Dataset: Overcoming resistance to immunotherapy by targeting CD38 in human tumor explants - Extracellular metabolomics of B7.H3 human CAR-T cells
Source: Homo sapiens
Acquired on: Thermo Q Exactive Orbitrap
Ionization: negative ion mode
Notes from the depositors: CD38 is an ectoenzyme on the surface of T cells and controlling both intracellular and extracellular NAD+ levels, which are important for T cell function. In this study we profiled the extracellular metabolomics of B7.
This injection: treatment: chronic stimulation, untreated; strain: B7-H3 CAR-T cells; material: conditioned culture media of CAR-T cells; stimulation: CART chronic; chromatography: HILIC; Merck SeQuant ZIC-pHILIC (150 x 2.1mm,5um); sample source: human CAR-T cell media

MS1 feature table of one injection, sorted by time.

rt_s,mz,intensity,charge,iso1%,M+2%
490,361.058,2.4e6,1,10,-
490,360.062,6.3e5,-,-,-
490,304.042,5.2e5,-,-,-
490,227.067,2.8e5,-,-,-
490,427.052,2.7e5,-,-,-
491,539.122,4.2e5,-,-,-
491,408.028,4.1e5,-,-,-
491,538.125,3.1e5,-,-,-
491,204.014,3.0e5,-,-,-
492,478.136,8.1e5,1,23,-
492,326.091,5.3e5,-,-,-
492,336.074,5.1e5,-,-,-
492,343.088,4.3e5,-,-,-
492,204.998,3.5e5,-,-,-
492,533.024,3.0e5,-,-,-
492,477.140,2.5e5,-,-,-
492,454.050,2.5e5,-,-,-
492,371.986,2.5e5,-,-,-
494,331.047,2.5e6,1,11,-
494,190.072,1.1e6,-,-,-
494,290.033,7.5e5,-,-,-
494,172.001,6.5e5,-,-,-
494,116.983,5.2e5,-,-,-
494,447.061,4.0e5,-,-,-
494,319.066,4.0e5,-,-,-
494,455.047,3.9e5,-,-,-
494,417.010,3.6e5,-,-,-
494,89.027,2.8e5,-,-,-
494,291.065,2.6e5,-,-,-
494,114.019,2.5e5,-,-,-
495,362.053,2.4e6,1,14,-
495,409.025,1.6e6,-,-,-
495,247.093,6.1e5,-,-,-
495,198.954,4.6e5,-,-,-
495,132.030,3.3e5,-,-,-
495,433.079,3.2e5,-,-,-
495,80.012,3.0e5,-,-,-
495,372.970,2.7e5,-,-,-
495,416.014,2.4e5,-,-,-
496,243.050,1.1e6,-,-,-
